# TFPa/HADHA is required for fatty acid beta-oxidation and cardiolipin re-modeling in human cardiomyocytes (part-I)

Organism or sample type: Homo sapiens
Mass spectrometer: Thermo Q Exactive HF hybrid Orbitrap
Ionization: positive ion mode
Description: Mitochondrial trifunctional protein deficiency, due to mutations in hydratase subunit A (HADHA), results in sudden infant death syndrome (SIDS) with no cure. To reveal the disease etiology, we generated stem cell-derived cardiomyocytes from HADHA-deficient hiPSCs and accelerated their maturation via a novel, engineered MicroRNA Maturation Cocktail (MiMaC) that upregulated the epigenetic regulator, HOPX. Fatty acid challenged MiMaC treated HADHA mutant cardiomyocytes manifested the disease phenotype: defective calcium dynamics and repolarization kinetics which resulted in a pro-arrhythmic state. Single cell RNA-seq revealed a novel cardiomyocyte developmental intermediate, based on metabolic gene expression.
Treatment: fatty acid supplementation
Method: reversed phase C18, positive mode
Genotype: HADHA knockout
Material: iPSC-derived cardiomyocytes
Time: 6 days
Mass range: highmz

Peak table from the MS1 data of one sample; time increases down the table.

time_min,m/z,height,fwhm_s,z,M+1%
4.36,1249.9584,4.0e4,2,1,57
4.36,1783.0178,4.0e4,1,-,-
4.36,1609.0329,3.7e4,2,1,83
4.36,1291.2672,3.7e4,2,2,118
4.37,1589.0596,7.4e4,3,-,-
4.37,1777.5234,5.1e4,4,-,-
4.37,1265.7111,1.6e5,2,1,57
4.37,1728.0564,1.4e5,4,1,80
4.37,1661.0567,1.1e5,4,1,56
4.37,1560.1008,9.7e4,2,-,-
4.37,1688.0901,8.2e4,4,1,53
4.37,1751.0421,7.8e4,4,-,-
4.37,1308.6987,7.3e4,3,-,-
4.37,1231.7696,6.4e4,2,-,-
4.37,1575.0565,6.3e4,3,-,-
4.37,1611.0426,6.0e4,5,-,-
4.37,1696.0663,5.1e4,4,1,59
4.37,1705.0515,4.8e4,6,-,-
4.37,1323.2572,4.6e4,2,1,110
4.37,1562.1139,4.5e4,2,-,-
4.37,1245.7854,4.4e4,2,-,-
4.37,1482.0522,4.3e4,2,1,78
4.37,1385.0208,3.8e4,3,-,-
4.37,1324.7587,3.7e4,3,2,95
4.37,1656.5338,3.7e4,2,-,-
4.37,1719.0425,6.4e4,3,-,-
4.37,1250.5712,5.3e4,2,-,-
4.38,1307.6972,1.0e5,3,-,-
4.38,1769.0844,5.8e4,3,-,-
4.38,1309.6971,5.8e4,3,1,60
4.38,1740.0329,3.7e4,3,-,-
4.40,1705.0653,4.5e4,2,-,-
4.40,1613.0652,7.4e4,3,1,82
4.40,1635.0480,5.9e4,5,1,90
4.40,1746.0935,5.3e4,3,1,55
4.40,1683.0811,5.1e4,2,-,-
4.40,1727.0503,4.0e4,2,-,-
4.40,1591.0826,3.6e4,6,-,-
4.41,1766.0672,5.5e4,2,1,100
4.41,1788.0435,5.4e4,2,1,87
